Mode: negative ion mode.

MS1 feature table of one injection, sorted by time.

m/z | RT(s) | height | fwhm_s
266.892 | 102 | 2.4e1 | 5
134.976 | 102 | 1.5e1 | 2
1021.153 | 102 | 1.4e1 | 8
482.902 | 102 | 1.3e1 | 4
1155.001 | 102 | 1.3e1 | 4
891.153 | 103 | 3.7e1 | 5
774.969 | 103 | 3.3e1 | 5
116.928 | 104 | 2.6e1 | 17
785.039 | 104 | 2.1e1 | 4
970.178 | 104 | 1.5e1 | 5
138.975 | 104 | 7.5e0 | 4
428.949 | 104 | 5.5e1 | 8
410.939 | 104 | 3.7e1 | 8
389.034 | 104 | 2.4e1 | 3
540.899 | 104 | 1.4e1 | 6
481.924 | 104 | 1.2e1 | 3
184.869 | 105 | 1.7e1 | 8
413.942 | 105 | 1.3e1 | 7
390.044 | 105 | 2.7e1 | 4
210.897 | 105 | 7.1e0 | 3
460.018 | 105 | 6.0e0 | 3
493.942 | 106 | 1.9e1 | 4
103.921 | 106 | 1.1e1 | 3
306.070 | 106 | 1.6e1 | 3
913.277 | 106 | 1.5e1 | 3
102.054 | 108 | 1.1e1 | 4
1045.293 | 110 | 2.8e1 | 5
183.017 | 110 | 1.1e1 | 4
104.927 | 110 | 4.1e0 | 5
162.902 | 111 | 8.1e0 | 3
935.271 | 111 | 1.6e1 | 4
152.896 | 111 | 1.4e1 | 9
392.054 | 112 | 1.0e1 | 5
309.116 | 112 | 1.9e1 | 4
383.114 | 112 | 1.7e1 | 3
970.167 | 113 | 2.7e1 | 5
861.187 | 113 | 1.8e1 | 3
180.064 | 113 | 5.7e1 | 3
306.075 | 113 | 4.9e1 | 7
344.035 | 113 | 4.6e1 | 4
482.094 | 113 | 2.0e1 | 3
150.044 | 113 | 1.5e1 | 5
117.018 | 113 | 9.1e0 | 3
318.078 | 114 | 5.6e1 | 4
631.174 | 114 | 5.3e1 | 3
635.102 | 114 | 3.2e1 | 4
128.033 | 114 | 2.2e1 | 3
119.052 | 114 | 6.3e0 | 4
183.012 | 114 | 1.8e1 | 3
1339.380 | 115 | 2.1e1 | 4
895.255 | 115 | 9.1e0 | 5
117.929 | 115 | 9.1e0 | 5
326.111 | 116 | 5.0e1 | 4
779.206 | 116 | 3.4e1 | 3
100.041 | 116 | 1.8e1 | 5
520.081 | 116 | 3.1e1 | 4
1241.373 | 116 | 1.9e1 | 6
142.046 | 116 | 5.1e0 | 4
160.900 | 117 | 5.1e0 | 5
646.199 | 117 | 2.8e1 | 5
115.918 | 117 | 6.1e0 | 3
911.234 | 118 | 3.5e1 | 4
173.869 | 118 | 5.7e0 | 7
913.267 | 118 | 4.1e0 | 4
161.050 | 118 | 1.3e1 | 3
162.892 | 118 | 9.1e0 | 6
130.086 | 119 | 3.4e1 | 4
1007.295 | 119 | 1.7e1 | 4
360.018 | 120 | 4.6e1 | 3
520.073 | 121 | 4.2e1 | 4
306.074 | 121 | 2.4e1 | 3
1547.494 | 121 | 6.1e0 | 5
103.917 | 122 | 9.1e0 | 9
582.146 | 122 | 7.1e0 | 4
1313.397 | 122 | 1.3e1 | 2
1385.451 | 122 | 5.1e0 | 3
116.927 | 123 | 3.0e1 | 19
133.050 | 123 | 2.5e1 | 3
483.104 | 123 | 2.0e1 | 5
1079.317 | 123 | 1.3e1 | 6
682.133 | 123 | 1.4e1 | 5
128.928 | 124 | 5.1e0 | 4
612.140 | 124 | 2.6e1 | 3
145.927 | 125 | 6.9e0 | 6
565.050 | 125 | 1.9e1 | 6
1619.506 | 125 | 5.1e0 | 3
1773.060 | 126 | 7.1e0 | 2
646.197 | 126 | 3.4e1 | 3
360.019 | 126 | 3.0e1 | 3
1079.336 | 126 | 1.5e1 | 4
1323.425 | 127 | 2.2e1 | 5
1232.861 | 127 | 1.3e1 | 4
661.188 | 127 | 1.0e1 | 3
173.873 | 128 | 7.1e0 | 5
161.040 | 128 | 1.9e1 | 5
613.119 | 129 | 1.3e1 | 5
113.027 | 129 | 8.1e0 | 9
178.971 | 129 | 4.1e0 | 5
206.976 | 132 | 6.0e0 | 4
134.984 | 132 | 7.1e0 | 5
303.072 | 133 | 5.6e1 | 3
161.045 | 133 | 2.3e1 | 7
925.264 | 133 | 9.8e0 | 3
565.035 | 133 | 1.6e1 | 4
101.021 | 133 | 9.1e0 | 5
137.009 | 134 | 5.2e1 | 44
501.143 | 134 | 4.7e1 | 3
135.045 | 134 | 1.1e1 | 3
509.045 | 135 | 2.1e1 | 5
100.929 | 135 | 4.6e0 | 4
360.023 | 135 | 2.0e1 | 6
363.034 | 135 | 1.8e1 | 5
178.975 | 135 | 4.1e0 | 5
183.015 | 136 | 2.3e1 | 5
1167.837 | 136 | 9.1e0 | 4
115.919 | 136 | 6.1e0 | 8
359.025 | 136 | 1.9e1 | 4
414.011 | 136 | 1.6e1 | 4
118.994 | 136 | 5.1e0 | 4
114.944 | 136 | 4.8e0 | 4
362.033 | 137 | 3.5e1 | 6
306.071 | 137 | 1.1e1 | 4
231.977 | 137 | 5.1e0 | 4
1320.449 | 137 | 6.1e0 | 5
490.066 | 138 | 4.7e1 | 4
137.006 | 138 | 4.2e1 | 6
442.014 | 138 | 8.1e0 | 7
361.020 | 138 | 6.1e0 | 4
643.111 | 139 | 2.6e1 | 3
153.019 | 139 | 5.1e0 | 3
301.094 | 139 | 3.0e1 | 4
401.006 | 139 | 8.6e0 | 6
592.029 | 140 | 1.8e1 | 4
463.058 | 140 | 8.1e0 | 4
620.006 | 140 | 7.1e0 | 5
341.112 | 140 | 5.2e0 | 6
284.125 | 140 | 2.1e1 | 5
306.076 | 141 | 2.1e1 | 6
145.934 | 142 | 8.1e0 | 2
118.987 | 142 | 5.1e0 | 4
102.948 | 143 | 2.5e1 | 12
178.975 | 143 | 8.1e0 | 5
183.015 | 144 | 1.7e1 | 3
103.920 | 144 | 1.2e1 | 3
160.889 | 144 | 6.1e0 | 4
536.117 | 145 | 1.3e1 | 3
179.035 | 145 | 2.8e1 | 4
487.044 | 145 | 1.3e1 | 3
103.055 | 146 | 1.2e1 | 2
101.025 | 147 | 1.1e1 | 4
508.097 | 148 | 1.7e1 | 5
401.987 | 148 | 3.3e1 | 4
161.043 | 148 | 1.8e1 | 8
664.056 | 148 | 1.0e1 | 5
113.019 | 148 | 7.0e0 | 5
103.918 | 149 | 1.2e1 | 6
612.135 | 150 | 1.4e1 | 3
173.870 | 150 | 6.1e0 | 3
309.116 | 150 | 4.6e1 | 4
335.136 | 150 | 2.3e1 | 2
602.128 | 151 | 1.2e1 | 3
536.111 | 151 | 5.1e0 | 4
102.952 | 152 | 1.1e1 | 6
115.919 | 152 | 1.0e1 | 5
116.928 | 152 | 3.0e1 | 25
432.000 | 153 | 5.4e1 | 4
125.021 | 153 | 8.1e0 | 3
162.890 | 153 | 8.1e0 | 5
156.065 | 153 | 7.1e0 | 5
611.132 | 154 | 3.2e1 | 6
220.009 | 154 | 2.0e1 | 4
458.946 | 155 | 3.2e1 | 4
117.929 | 155 | 7.7e0 | 8
195.038 | 155 | 6.1e0 | 6
229.015 | 155 | 5.1e0 | 4
345.907 | 155 | 1.4e1 | 3
530.923 | 155 | 6.7e0 | 5
115.923 | 155 | 6.1e0 | 8
448.007 | 156 | 1.3e1 | 4
173.868 | 156 | 8.1e0 | 6
434.015 | 157 | 2.1e1 | 4
102.945 | 157 | 1.5e1 | 5
162.893 | 157 | 6.1e0 | 4
114.052 | 159 | 2.4e1 | 3
156.061 | 159 | 1.3e1 | 5
655.112 | 159 | 5.1e1 | 3
109.026 | 159 | 1.9e1 | 4
634.121 | 159 | 7.1e0 | 3
676.269 | 159 | 4.1e0 | 4
720.034 | 160 | 5.5e1 | 3
137.009 | 160 | 4.6e1 | 16
369.996 | 160 | 4.1e1 | 4
466.938 | 160 | 2.5e1 | 4
441.932 | 160 | 2.4e1 | 4
367.983 | 160 | 2.2e1 | 2
368.990 | 160 | 3.9e1 | 3
463.962 | 160 | 1.8e1 | 3
322.092 | 161 | 3.9e1 | 4
431.986 | 161 | 1.2e1 | 2
102.950 | 162 | 1.3e1 | 6
565.067 | 162 | 1.0e1 | 5
218.103 | 163 | 4.8e1 | 4
172.836 | 163 | 5.1e0 | 4
727.188 | 163 | 3.3e1 | 4
116.927 | 163 | 3.1e1 | 15
115.920 | 164 | 6.1e0 | 5
408.017 | 165 | 6.1e0 | 3
160.894 | 165 | 5.1e0 | 5
611.147 | 166 | 2.4e1 | 5
241.073 | 166 | 2.1e1 | 4
658.127 | 167 | 7.1e0 | 4
174.881 | 168 | 5.1e0 | 3
161.083 | 169 | 2.9e1 | 3
115.919 | 171 | 7.1e0 | 8
414.084 | 172 | 5.2e1 | 2
146.939 | 172 | 1.0e1 | 4
574.980 | 172 | 5.1e0 | 3
102.950 | 174 | 1.7e1 | 5
101.936 | 174 | 6.0e0 | 8
134.984 | 174 | 8.1e0 | 8
100.932 | 174 | 6.8e0 | 6
593.163 | 175 | 4.2e1 | 2
183.011 | 175 | 1.8e1 | 4
162.978 | 175 | 8.1e0 | 4
217.860 | 175 | 6.1e0 | 4
422.005 | 176 | 6.1e0 | 3
448.120 | 177 | 1.0e1 | 3
388.055 | 178 | 3.6e1 | 4
146.941 | 178 | 8.8e0 | 6
178.981 | 178 | 6.7e0 | 4
162.892 | 179 | 8.1e0 | 2
472.144 | 179 | 1.9e1 | 4
134.863 | 179 | 9.1e0 | 4
223.066 | 179 | 7.1e0 | 3
306.073 | 180 | 8.7e0 | 5
132.869 | 180 | 7.1e0 | 4
191.012 | 180 | 6.1e0 | 4
611.144 | 181 | 2.1e1 | 14
797.423 | 182 | 6.6e0 | 3
121.030 | 182 | 5.9e0 | 3
405.139 | 182 | 2.0e1 | 2
137.010 | 183 | 5.1e1 | 17
358.026 | 183 | 2.8e1 | 7
162.983 | 183 | 9.1e0 | 3
178.974 | 183 | 9.1e0 | 3
127.872 | 185 | 6.1e0 | 5
172.834 | 185 | 5.1e0 | 4
168.840 | 185 | 5.1e0 | 5
262.849 | 185 | 9.1e0 | 3
132.872 | 185 | 5.7e0 | 5
118.997 | 186 | 5.1e0 | 5
438.037 | 188 | 2.6e1 | 3
115.919 | 188 | 6.1e0 | 8
561.017 | 189 | 9.1e0 | 4
422.050 | 189 | 5.0e1 | 4
393.096 | 189 | 2.4e1 | 3
654.156 | 190 | 2.0e1 | 3
137.011 | 190 | 4.2e1 | 7
654.140 | 190 | 1.8e1 | 3
137.007 | 191 | 4.7e1 | 6
385.108 | 193 | 5.9e1 | 3
547.160 | 193 | 5.1e0 | 4
117.051 | 194 | 1.2e1 | 3
135.044 | 194 | 3.6e1 | 3
193.051 | 195 | 2.9e1 | 3
285.023 | 196 | 3.3e1 | 3
475.147 | 196 | 4.4e1 | 3
145.929 | 196 | 1.0e1 | 5
482.048 | 197 | 2.6e1 | 3
125.879 | 197 | 7.1e0 | 4
173.875 | 197 | 7.1e0 | 4
117.929 | 197 | 5.8e0 | 6
134.864 | 198 | 1.1e1 | 5
159.894 | 198 | 6.1e0 | 6
766.136 | 198 | 4.1e1 | 3
306.079 | 198 | 1.4e1 | 4
401.128 | 199 | 6.1e0 | 3
137.009 | 199 | 4.2e1 | 6
170.829 | 199 | 1.1e1 | 5
569.186 | 200 | 4.1e1 | 3
183.013 | 200 | 2.0e1 | 10
137.006 | 201 | 3.9e1 | 5
102.952 | 201 | 1.6e1 | 3
593.020 | 202 | 4.2e1 | 3
594.010 | 202 | 2.5e1 | 4
642.983 | 203 | 5.6e1 | 4
1040.122 | 203 | 5.2e1 | 2
654.152 | 203 | 1.7e1 | 4
963.148 | 203 | 3.3e1 | 3
913.113 | 203 | 2.8e1 | 3
821.172 | 203 | 2.4e1 | 3
448.393 | 203 | 2.3e1 | 3
241.004 | 204 | 5.8e1 | 3
1091.040 | 204 | 5.7e1 | 3
944.162 | 204 | 5.3e1 | 3
1400.112 | 204 | 5.1e1 | 2
205.042 | 204 | 4.6e1 | 2
390.071 | 204 | 4.5e1 | 3
465.060 | 204 | 3.2e1 | 3
179.879 | 204 | 2.7e1 | 4
720.991 | 204 | 2.1e1 | 4
577.115 | 204 | 2.1e1 | 2
868.072 | 204 | 4.6e1 | 2
345.910 | 204 | 4.5e1 | 4
597.936 | 204 | 3.9e1 | 5
306.988 | 204 | 2.5e1 | 2
168.888 | 204 | 2.5e1 | 3
814.134 | 204 | 2.1e1 | 3
420.011 | 205 | 1.5e1 | 3
546.972 | 205 | 5.5e1 | 5
517.982 | 205 | 5.3e1 | 3
547.967 | 205 | 3.8e1 | 3
152.895 | 205 | 3.2e1 | 6
489.018 | 205 | 2.4e1 | 5
502.973 | 205 | 2.0e1 | 3
170.835 | 206 | 1.8e1 | 15
469.036 | 206 | 1.5e1 | 5
537.191 | 206 | 4.1e1 | 3
100.930 | 206 | 7.1e0 | 4
530.034 | 207 | 3.7e1 | 3
460.095 | 208 | 1.5e1 | 4
160.041 | 210 | 4.1e1 | 3
551.173 | 210 | 4.0e1 | 6
483.046 | 210 | 1.6e1 | 2
260.955 | 210 | 5.1e0 | 5
168.833 | 212 | 1.1e1 | 7
636.154 | 212 | 3.7e1 | 4
134.863 | 212 | 8.1e0 | 6
145.932 | 212 | 6.1e0 | 4
135.044 | 213 | 3.8e1 | 6
183.012 | 213 | 2.2e1 | 12
146.938 | 213 | 9.8e0 | 4
101.943 | 213 | 5.1e0 | 4
127.874 | 213 | 5.1e0 | 4
680.203 | 214 | 1.9e1 | 3
115.922 | 214 | 8.1e0 | 7
173.865 | 214 | 5.1e0 | 4
118.997 | 214 | 5.1e0 | 4
112.983 | 214 | 5.1e0 | 4
352.103 | 214 | 4.9e1 | 3
102.948 | 214 | 1.8e1 | 9
498.023 | 215 | 1.1e1 | 3
172.829 | 215 | 1.1e1 | 6
747.268 | 215 | 7.1e0 | 4
285.112 | 216 | 1.4e1 | 3
103.921 | 216 | 1.3e1 | 3
609.144 | 216 | 6.0e1 | 3
909.270 | 217 | 8.1e0 | 5
168.841 | 217 | 7.1e0 | 4
151.039 | 218 | 3.4e1 | 7
107.051 | 218 | 1.6e1 | 5
112.985 | 218 | 5.1e0 | 3
636.133 | 218 | 5.1e0 | 3
105.032 | 219 | 8.1e0 | 4
205.966 | 219 | 6.1e0 | 5
121.031 | 220 | 1.7e1 | 5
1537.027 | 220 | 7.1e0 | 5
117.928 | 220 | 5.1e0 | 4
473.100 | 220 | 1.1e1 | 5
683.251 | 221 | 5.0e1 | 3
581.182 | 221 | 3.4e1 | 3
103.922 | 221 | 1.1e1 | 5
477.009 | 221 | 4.7e0 | 3
448.064 | 221 | 2.2e1 | 3
785.135 | 221 | 1.0e1 | 2
455.099 | 222 | 4.1e1 | 8
183.016 | 222 | 1.6e1 | 7
206.976 | 222 | 1.1e1 | 3
387.136 | 222 | 1.1e1 | 2
102.949 | 223 | 1.9e1 | 5
146.064 | 223 | 1.3e1 | 4
511.106 | 223 | 6.0e0 | 3
229.021 | 223 | 6.1e0 | 5
385.110 | 224 | 3.0e1 | 5
509.106 | 224 | 1.6e1 | 3
790.101 | 224 | 7.1e0 | 4
829.115 | 225 | 4.3e1 | 4
223.060 | 225 | 4.3e1 | 3
890.080 | 225 | 2.6e1 | 3
795.127 | 225 | 2.4e1 | 4
1135.323 | 225 | 2.0e1 | 4
740.923 | 225 | 1.3e1 | 3
895.044 | 225 | 9.1e0 | 3
165.011 | 225 | 6.3e0 | 4
763.157 | 225 | 4.7e1 | 3
1135.291 | 225 | 1.6e1 | 5
161.045 | 226 | 1.6e1 | 4
145.932 | 226 | 7.1e0 | 5
451.048 | 228 | 2.0e1 | 4
466.089 | 229 | 3.8e1 | 3
449.057 | 229 | 1.6e1 | 4
925.074 | 229 | 2.1e1 | 4
812.303 | 229 | 2.0e1 | 3
609.174 | 230 | 3.2e1 | 3
439.033 | 230 | 3.0e1 | 3
1017.686 | 230 | 2.6e1 | 2
468.036 | 230 | 1.9e1 | 2
899.111 | 230 | 1.5e1 | 3
881.147 | 230 | 5.4e1 | 4
518.981 | 230 | 5.3e1 | 3
